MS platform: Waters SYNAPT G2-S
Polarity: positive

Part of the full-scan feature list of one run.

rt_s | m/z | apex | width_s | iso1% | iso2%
8 | 163.041 | 5.0e2 | 22 | - | -
14 | 144.035 | 8.0e2 | 14 | - | -
15 | 286.962 | 4.5e2 | 12 | - | -
18 | 171.150 | 4.5e2 | 10 | - | -
19 | 209.980 | 4.2e2 | 11 | - | -
27 | 174.967 | 5.6e3 | 4 | - | -
28 | 222.943 | 7.9e3 | 3 | - | -
28 | 296.943 | 6.7e3 | 3 | - | -
28 | 126.973 | 6.6e3 | 3 | - | -
28 | 156.966 | 4.7e3 | 5 | - | -
28 | 226.989 | 3.0e3 | 3 | - | -
28 | 189.047 | 1.9e3 | 6 | - | -
28 | 144.992 | 1.3e3 | 7 | - | -
28 | 125.987 | 1.3e3 | 3 | - | -
30 | 347.122 | 5.9e3 | 3 | - | -
30 | 331.148 | 2.0e3 | 3 | - | -
31 | 189.160 | 3.4e3 | 4 | - | -
31 | 385.078 | 1.9e3 | 3 | - | -
32 | 395.095 | 2.6e3 | 6 | - | -
32 | 250.093 | 2.2e3 | 4 | - | -
33 | 689.211 | 6.3e3 | 4 | 24 | -
33 | 160.097 | 5.1e3 | 4 | - | -
33 | 122.071 | 3.8e3 | 4 | - | -
33 | 144.048 | 3.5e3 | 4 | - | -
33 | 265.112 | 2.1e3 | 6 | - | -
33 | 293.063 | 1.7e3 | 5 | - | -
33 | 157.061 | 1.4e3 | 5 | - | -
33 | 114.092 | 1.1e3 | 4 | - | -
33 | 151.626 | 9.7e2 | 5 | - | -
34 | 171.077 | 7.1e3 | 5 | - | -
34 | 110.072 | 6.2e3 | 4 | - | -
34 | 152.082 | 4.5e3 | 4 | - | -
34 | 248.113 | 3.7e3 | 4 | - | -
34 | 102.055 | 3.1e3 | 4 | - | -
34 | 125.071 | 2.8e3 | 5 | - | -
34 | 453.124 | 2.0e3 | 4 | - | -
34 | 147.112 | 1.6e3 | 6 | - | -
34 | 351.069 | 1.2e3 | 5 | - | -
34 | 244.079 | 8.0e2 | 7 | - | -
36 | 245.113 | 4.8e3 | 5 | - | -
36 | 132.066 | 4.3e3 | 5 | - | -
36 | 156.077 | 4.2e3 | 5 | - | -
36 | 187.108 | 4.1e3 | 5 | - | -
36 | 260.113 | 3.5e3 | 3 | - | -
36 | 265.086 | 2.9e3 | 5 | - | -
36 | 351.176 | 2.7e3 | 3 | - | -
36 | 258.145 | 2.4e3 | 3 | - | -
36 | 186.076 | 2.3e3 | 7 | - | -
36 | 176.128 | 2.0e3 | 5 | - | -
36 | 146.028 | 1.8e3 | 3 | - | -
36 | 261.108 | 1.8e3 | 3 | - | -
36 | 247.129 | 1.8e3 | 5 | - | -
36 | 170.081 | 1.7e3 | 6 | - | -
36 | 318.129 | 1.6e3 | 3 | - | -
36 | 393.099 | 1.6e3 | 4 | - | -
36 | 215.103 | 1.5e3 | 4 | - | -
36 | 232.118 | 1.2e3 | 6 | - | -
36 | 267.135 | 9.2e2 | 4 | - | -
36 | 126.022 | 8.9e2 | 6 | - | -
36 | 205.082 | 8.7e2 | 5 | - | -
36 | 867.240 | 8.0e2 | 6 | - | -
36 | 349.132 | 7.7e2 | 8 | - | -
36 | 335.095 | 7.0e2 | 5 | - | -
36 | 134.081 | 6.8e2 | 6 | - | -
36 | 206.103 | 6.7e2 | 13 | - | -
36 | 325.113 | 5.4e2 | 10 | - | -
36 | 146.082 | 5.2e2 | 5 | - | -
37 | 141.066 | 6.7e3 | 7 | - | -
37 | 124.087 | 6.6e3 | 4 | - | -
37 | 170.093 | 6.5e3 | 6 | - | -
37 | 166.098 | 4.8e3 | 4 | - | -
37 | 183.113 | 3.8e3 | 3 | - | -
37 | 162.022 | 3.5e3 | 4 | - | -
37 | 333.163 | 3.1e3 | 4 | - | -
37 | 194.092 | 2.8e3 | 4 | - | -
37 | 291.155 | 2.5e3 | 4 | - | -
37 | 305.025 | 2.0e3 | 3 | - | -
37 | 228.098 | 1.9e3 | 4 | - | -
37 | 200.092 | 1.8e3 | 12 | - | -
37 | 112.076 | 1.8e3 | 11 | - | -
37 | 166.050 | 1.6e3 | 3 | - | -
37 | 291.129 | 1.5e3 | 4 | - | -
37 | 216.098 | 1.5e3 | 4 | - | -
37 | 324.096 | 1.4e3 | 9 | - | -
37 | 242.102 | 1.4e3 | 5 | - | -
37 | 227.065 | 1.3e3 | 11 | - | -
37 | 192.032 | 1.1e3 | 10 | - | -
37 | 254.070 | 1.0e3 | 5 | - | -
37 | 288.142 | 9.6e2 | 8 | - | -
37 | 239.102 | 9.6e2 | 9 | - | -
37 | 363.069 | 9.5e2 | 6 | - | -
37 | 347.095 | 9.2e2 | 7 | - | -
37 | 276.119 | 9.0e2 | 6 | - | -
37 | 109.076 | 7.8e2 | 7 | - | -
37 | 289.140 | 7.7e2 | 9 | - | -
37 | 271.130 | 7.4e2 | 5 | - | -
37 | 172.108 | 7.4e2 | 6 | - | -
37 | 380.156 | 6.0e2 | 7 | - | -
38 | 130.123 | 7.0e3 | 6 | - | -
38 | 101.060 | 4.8e3 | 4 | - | -
38 | 172.061 | 4.6e3 | 3 | - | -
38 | 261.145 | 3.3e3 | 6 | - | -
38 | 343.062 | 3.0e3 | 3 | - | -
38 | 313.052 | 2.8e3 | 5 | - | -
38 | 252.972 | 2.7e3 | 6 | - | -
38 | 268.946 | 2.3e3 | 5 | - | -
38 | 133.061 | 1.3e3 | 7 | - | -
38 | 158.027 | 1.1e3 | 5 | - | -
38 | 200.128 | 7.6e2 | 8 | - | -
39 | 250.038 | 6.8e3 | 6 | - | -
39 | 364.063 | 4.5e3 | 3 | - | -
39 | 287.136 | 2.4e3 | 10 | - | -
39 | 273.156 | 1.5e3 | 7 | - | -
39 | 375.053 | 1.4e3 | 4 | - | -
39 | 232.027 | 1.2e3 | 6 | - | -
39 | 140.017 | 5.9e2 | 6 | - | -
39 | 201.122 | 5.2e2 | 7 | - | -
40 | 391.009 | 7.2e3 | 4 | 16 | -
40 | 230.990 | 7.1e3 | 4 | - | -
40 | 423.011 | 7.0e3 | 4 | - | -
40 | 393.983 | 5.8e3 | 4 | - | -
40 | 341.046 | 5.5e3 | 3 | - | -
40 | 334.144 | 4.9e3 | 4 | - | -
40 | 258.098 | 4.4e3 | 5 | - | -
40 | 446.975 | 3.4e3 | 4 | - | -
40 | 212.008 | 3.2e3 | 6 | - | -
40 | 389.020 | 3.1e3 | 4 | - | -
40 | 319.024 | 2.6e3 | 8 | - | -
40 | 615.036 | 2.5e3 | 8 | - | -
40 | 229.029 | 2.3e3 | 10 | - | -
40 | 204.033 | 2.3e3 | 8 | - | -
40 | 180.000 | 2.2e3 | 5 | - | -
40 | 139.003 | 2.0e3 | 5 | - | -
40 | 111.008 | 1.6e3 | 8 | - | -
40 | 201.956 | 1.5e3 | 7 | - | -
40 | 371.010 | 1.0e3 | 7 | - | -
40 | 363.013 | 8.7e2 | 8 | - | -
40 | 189.005 | 8.5e2 | 7 | - | -
40 | 202.071 | 8.0e2 | 7 | - | -
41 | 154.098 | 5.0e3 | 6 | - | -
41 | 429.079 | 4.1e3 | 4 | - | -
41 | 160.061 | 2.9e3 | 8 | - | -
41 | 276.108 | 2.9e3 | 9 | 16 | -
41 | 195.077 | 2.7e3 | 6 | - | -
41 | 413.106 | 2.6e3 | 7 | - | -
41 | 167.045 | 2.5e3 | 3 | - | -
41 | 214.071 | 2.4e3 | 3 | - | -
41 | 238.072 | 2.1e3 | 14 | - | -
41 | 347.020 | 1.5e3 | 7 | - | -
41 | 301.013 | 1.3e3 | 6 | - | -
41 | 148.040 | 1.2e3 | 12 | - | -
41 | 306.117 | 8.5e2 | 9 | - | -
41 | 153.066 | 8.4e2 | 13 | - | -
41 | 299.122 | 7.5e2 | 6 | - | -
41 | 190.107 | 7.0e2 | 11 | - | -
41 | 117.074 | 5.2e2 | 5 | - | -
42 | 337.090 | 7.1e3 | 4 | - | -
42 | 157.097 | 6.4e3 | 4 | - | -
42 | 507.061 | 5.3e3 | 3 | - | -
42 | 269.074 | 4.6e3 | 5 | - | -
42 | 305.136 | 4.5e3 | 3 | - | -
42 | 128.082 | 4.4e3 | 4 | - | -
42 | 185.092 | 3.9e3 | 5 | - | -
42 | 283.041 | 3.9e3 | 7 | - | -
42 | 491.087 | 3.9e3 | 3 | - | -
42 | 342.118 | 3.7e3 | 5 | - | -
42 | 189.123 | 3.4e3 | 4 | - | -
42 | 175.119 | 3.3e3 | 4 | - | -
42 | 104.071 | 3.1e3 | 5 | - | -
42 | 178.086 | 1.7e3 | 6 | - | -
42 | 111.055 | 1.6e3 | 7 | - | -
42 | 289.175 | 1.4e3 | 7 | - | -
42 | 112.087 | 1.4e3 | 6 | - | -
42 | 308.123 | 1.1e3 | 4 | - | -
42 | 274.092 | 8.9e2 | 17 | - | -
42 | 170.987 | 6.6e2 | 8 | - | -
43 | 137.046 | 7.2e3 | 3 | - | -
43 | 168.066 | 6.8e3 | 4 | - | -
43 | 121.040 | 6.4e3 | 6 | - | -
43 | 302.087 | 6.1e3 | 7 | - | -
43 | 351.158 | 5.1e3 | 4 | - | -
43 | 260.124 | 5.1e3 | 8 | - | -
43 | 124.040 | 4.8e3 | 3 | - | -
43 | 145.050 | 4.7e3 | 5 | - | -
43 | 223.108 | 4.7e3 | 4 | - | -
43 | 112.051 | 4.6e3 | 3 | - | -
43 | 154.087 | 4.3e3 | 6 | - | -
43 | 154.050 | 4.0e3 | 4 | - | -
43 | 172.097 | 3.7e3 | 4 | - | -
43 | 152.071 | 3.7e3 | 6 | - | -
43 | 216.123 | 3.4e3 | 5 | - | -
43 | 140.107 | 3.0e3 | 6 | - | -
43 | 137.060 | 2.8e3 | 4 | - | -
43 | 203.139 | 2.7e3 | 8 | - | -
43 | 112.112 | 2.6e3 | 5 | - | -
43 | 156.102 | 2.6e3 | 4 | - | -
43 | 180.102 | 2.5e3 | 6 | - | -
43 | 141.041 | 2.1e3 | 4 | - | -
43 | 394.074 | 1.7e3 | 7 | - | -
43 | 275.160 | 1.3e3 | 5 | - | -
43 | 302.135 | 1.2e3 | 8 | - | -
43 | 108.045 | 1.1e3 | 8 | - | -
43 | 315.156 | 9.0e2 | 11 | - | -
43 | 185.129 | 9.0e2 | 5 | - | -
43 | 183.077 | 8.5e2 | 23 | - | -
43 | 300.119 | 8.5e2 | 15 | - | -
43 | 203.103 | 8.5e2 | 6 | - | -
43 | 256.130 | 7.5e2 | 5 | - | -
43 | 244.094 | 6.4e2 | 16 | - | -
43 | 240.087 | 6.0e2 | 8 | - | -
43 | 307.095 | 5.5e2 | 6 | - | -
43 | 270.099 | 4.8e2 | 8 | - | -
44 | 155.082 | 6.0e3 | 6 | - | -
44 | 142.087 | 5.7e3 | 4 | - | -
44 | 244.118 | 4.9e3 | 5 | - | -
44 | 144.113 | 3.0e3 | 5 | - | -
44 | 272.113 | 2.6e3 | 7 | - | -
44 | 243.097 | 2.0e3 | 5 | - | -
44 | 381.117 | 1.9e3 | 4 | - | -
44 | 240.134 | 1.7e3 | 6 | - | -
44 | 453.124 | 1.7e3 | 3 | - | -
44 | 280.139 | 1.6e3 | 6 | - | -
44 | 127.087 | 1.6e3 | 13 | - | -
44 | 319.161 | 1.4e3 | 7 | - | -
44 | 241.032 | 1.4e3 | 9 | - | -
44 | 246.134 | 1.3e3 | 13 | - | -
44 | 375.150 | 1.2e3 | 9 | - | -
44 | 226.119 | 1.1e3 | 9 | - | -
44 | 404.997 | 1.0e3 | 11 | - | -
44 | 136.039 | 9.7e2 | 13 | - | -
44 | 254.102 | 9.6e2 | 9 | - | -
44 | 187.072 | 8.7e2 | 13 | - | -
44 | 251.103 | 7.9e2 | 12 | - | -
45 | 144.066 | 4.9e3 | 4 | - | -
45 | 199.042 | 4.2e3 | 4 | - | -
45 | 215.139 | 3.9e3 | 5 | - | -
45 | 289.055 | 3.8e3 | 5 | - | -
45 | 264.054 | 3.1e3 | 6 | - | -
45 | 135.029 | 2.6e3 | 11 | - | -
45 | 353.084 | 2.6e3 | 7 | - | -
45 | 146.081 | 1.7e3 | 6 | - | -
45 | 188.092 | 1.6e3 | 9 | - | -
45 | 226.070 | 1.6e3 | 11 | - | -
45 | 314.036 | 1.3e3 | 5 | - | -
45 | 369.058 | 1.3e3 | 5 | - | -
45 | 275.071 | 1.2e3 | 9 | - | -
45 | 198.982 | 9.2e2 | 16 | - | -
45 | 231.161 | 8.9e2 | 15 | - | -
45 | 274.128 | 8.1e2 | 10 | - | -
45 | 151.040 | 6.0e2 | 5 | - | -
46 | 122.060 | 7.1e3 | 4 | - | -
46 | 345.177 | 6.9e3 | 3 | - | -
46 | 169.061 | 5.8e3 | 4 | - | -
46 | 241.130 | 5.2e3 | 3 | - | -
46 | 124.076 | 3.6e3 | 4 | - | -
46 | 208.064 | 3.3e3 | 4 | - | -
46 | 345.093 | 3.2e3 | 4 | - | -
46 | 162.058 | 3.1e3 | 4 | - | -
46 | 110.060 | 2.7e3 | 4 | - | -
46 | 377.030 | 2.6e3 | 4 | - | -
46 | 102.055 | 2.2e3 | 6 | - | -
46 | 112.040 | 1.9e3 | 13 | - | -
46 | 152.034 | 1.8e3 | 4 | - | -
46 | 246.108 | 1.7e3 | 5 | - | -
46 | 400.067 | 1.6e3 | 8 | - | -
46 | 209.092 | 1.1e3 | 18 | - | -
46 | 256.118 | 1.1e3 | 11 | - | -
46 | 288.106 | 9.1e2 | 13 | - | -
46 | 303.118 | 8.4e2 | 9 | - | -
46 | 288.203 | 7.5e2 | 4 | - | -
46 | 214.108 | 6.5e2 | 18 | - | -
47 | 110.035 | 3.7e3 | 3 | - | -
47 | 127.061 | 3.7e3 | 3 | - | -
47 | 388.050 | 2.0e3 | 6 | - | -
47 | 172.060 | 1.6e3 | 7 | - | -
47 | 148.061 | 1.5e3 | 5 | - | -
47 | 203.014 | 1.5e3 | 9 | - | -
47 | 269.025 | 1.2e3 | 6 | - | -
47 | 230.139 | 1.2e3 | 7 | - | -
47 | 244.129 | 1.1e3 | 6 | - | -
47 | 245.061 | 8.6e2 | 8 | - | -
47 | 214.029 | 8.1e2 | 7 | - | -
47 | 192.066 | 6.6e2 | 8 | - | -
47 | 177.033 | 5.3e2 | 5 | - | -
48 | 327.012 | 7.1e3 | 6 | - | -
48 | 126.055 | 6.9e3 | 9 | - | -
48 | 210.112 | 5.8e3 | 5 | - | -
48 | 240.095 | 4.5e3 | 3 | - | -
48 | 180.102 | 3.5e3 | 6 | - | -
48 | 312.111 | 3.2e3 | 5 | - | -
48 | 316.103 | 3.2e3 | 5 | - | -
48 | 192.102 | 3.0e3 | 5 | - | -
48 | 220.130 | 2.8e3 | 6 | - | -
48 | 233.114 | 2.5e3 | 8 | - | -
48 | 186.022 | 2.4e3 | 5 | - | -
48 | 135.006 | 2.1e3 | 4 | - | -
48 | 250.038 | 2.1e3 | 6 | - | -
48 | 295.063 | 2.0e3 | 3 | - | -
48 | 423.191 | 2.0e3 | 7 | - | -
48 | 399.126 | 1.8e3 | 7 | - | -
48 | 334.114 | 1.7e3 | 5 | - | -
48 | 292.140 | 1.5e3 | 4 | - | -
48 | 246.041 | 1.1e3 | 7 | - | -
48 | 216.087 | 1.1e3 | 5 | - | -
48 | 164.071 | 1.0e3 | 10 | - | -
48 | 298.053 | 1.0e3 | 17 | - | -
48 | 154.992 | 8.6e2 | 6 | - | -
48 | 228.069 | 8.5e2 | 6 | - | -
48 | 167.118 | 8.1e2 | 6 | - | -
48 | 211.020 | 7.7e2 | 4 | - | -
48 | 329.013 | 6.9e2 | 7 | - | -
48 | 153.102 | 5.9e2 | 11 | - | -
49 | 158.129 | 7.3e3 | 6 | - | -
49 | 443.116 | 6.9e3 | 5 | - | -
49 | 459.090 | 5.5e3 | 5 | - | -
49 | 517.095 | 4.7e3 | 4 | - | -
49 | 501.121 | 4.1e3 | 4 | - | -
49 | 168.088 | 4.0e3 | 6 | - | -
49 | 227.091 | 3.3e3 | 5 | - | -
49 | 113.071 | 3.3e3 | 8 | - | -
49 | 165.065 | 3.3e3 | 6 | - | -
49 | 171.113 | 3.2e3 | 4 | - | -
49 | 201.087 | 2.9e3 | 6 | - | -
49 | 115.087 | 2.3e3 | 12 | - | -
49 | 184.097 | 2.1e3 | 7 | - | -
49 | 199.021 | 1.8e3 | 7 | - | -
49 | 203.049 | 1.7e3 | 9 | - | -
49 | 177.055 | 1.5e3 | 4 | - | -
49 | 174.124 | 1.5e3 | 5 | - | -
49 | 218.114 | 1.4e3 | 5 | - | -
49 | 297.108 | 1.3e3 | 9 | - | -
49 | 223.069 | 9.0e2 | 5 | - | -
51 | 213.123 | 7.6e3 | 13 | 10 | -
51 | 122.024 | 4.2e3 | 8 | - | -
51 | 227.103 | 3.7e3 | 11 | - | -
51 | 295.129 | 3.2e3 | 5 | - | -
51 | 319.097 | 3.1e3 | 7 | - | -
51 | 370.073 | 2.6e3 | 5 | - | -
51 | 231.145 | 2.6e3 | 9 | - | -
51 | 166.049 | 2.6e3 | 5 | - | -
51 | 430.198 | 2.3e3 | 8 | - | -
51 | 199.108 | 2.2e3 | 5 | - | -
51 | 140.034 | 2.1e3 | 7 | - | -
51 | 241.082 | 1.9e3 | 6 | - | -
51 | 253.081 | 1.8e3 | 10 | - | -
51 | 189.124 | 1.6e3 | 7 | - | -
51 | 179.118 | 1.5e3 | 11 | - | -
51 | 185.129 | 1.4e3 | 6 | - | -
51 | 306.155 | 1.3e3 | 6 | - | -
51 | 242.114 | 1.1e3 | 13 | - | -
51 | 181.098 | 9.8e2 | 18 | - | -
51 | 275.124 | 9.0e2 | 8 | - | -
51 | 309.058 | 7.1e2 | 6 | - | -
52 | 256.082 | 7.4e3 | 6 | - | -
52 | 170.045 | 7.0e3 | 7 | - | -
52 | 124.040 | 6.4e3 | 7 | - | -
52 | 399.066 | 6.2e3 | 8 | - | -
52 | 474.164 | 6.0e3 | 5 | - | -
52 | 184.060 | 4.1e3 | 7 | - | -
52 | 245.150 | 4.0e3 | 5 | - | -
52 | 217.118 | 3.2e3 | 7 | - | -
52 | 420.197 | 3.0e3 | 5 | - | -
52 | 379.045 | 2.5e3 | 5 | - | -
52 | 261.019 | 2.3e3 | 3 | - | -
52 | 220.061 | 1.8e3 | 9 | - | -
52 | 288.119 | 1.6e3 | 7 | - | -
52 | 175.018 | 1.4e3 | 5 | - | -
52 | 212.092 | 1.3e3 | 7 | - | -
52 | 330.040 | 1.3e3 | 6 | - | -
52 | 145.008 | 9.1e2 | 22 | - | -
52 | 326.092 | 8.3e2 | 7 | - | -
52 | 149.061 | 8.2e2 | 7 | - | -
52 | 201.036 | 8.0e2 | 7 | - | -
52 | 258.079 | 7.4e2 | 6 | - | -
52 | 355.064 | 6.9e2 | 12 | - | -
53 | 264.054 | 7.7e3 | 4 | - | -
53 | 326.123 | 5.7e3 | 4 | - | -
53 | 383.095 | 5.5e3 | 4 | - | -
53 | 200.038 | 4.9e3 | 4 | - | -
53 | 167.071 | 4.3e3 | 7 | - | -
53 | 164.057 | 3.7e3 | 5 | - | -
53 | 218.048 | 3.6e3 | 4 | - | -
53 | 223.108 | 2.9e3 | 10 | - | -
53 | 191.038 | 2.7e3 | 7 | - | -
53 | 220.083 | 2.3e3 | 6 | - | -
53 | 253.119 | 2.3e3 | 6 | - | -
53 | 119.017 | 1.9e3 | 7 | - | -
53 | 198.088 | 1.7e3 | 5 | - | -
53 | 617.241 | 1.3e3 | 8 | - | -
53 | 240.087 | 9.6e2 | 4 | - | -
53 | 308.113 | 8.7e2 | 5 | - | -
53 | 202.071 | 7.5e2 | 6 | - | -
53 | 135.044 | 5.8e2 | 6 | - | -
53 | 332.096 | 5.3e2 | 9 | - | -
54 | 384.151 | 7.8e3 | 4 | 22 | -
54 | 215.103 | 6.8e3 | 4 | - | -
54 | 289.140 | 6.2e3 | 4 | - | -
54 | 156.066 | 4.7e3 | 5 | - | -
54 | 225.085 | 3.7e3 | 4 | - | -
54 | 284.024 | 2.9e3 | 4 | - | -
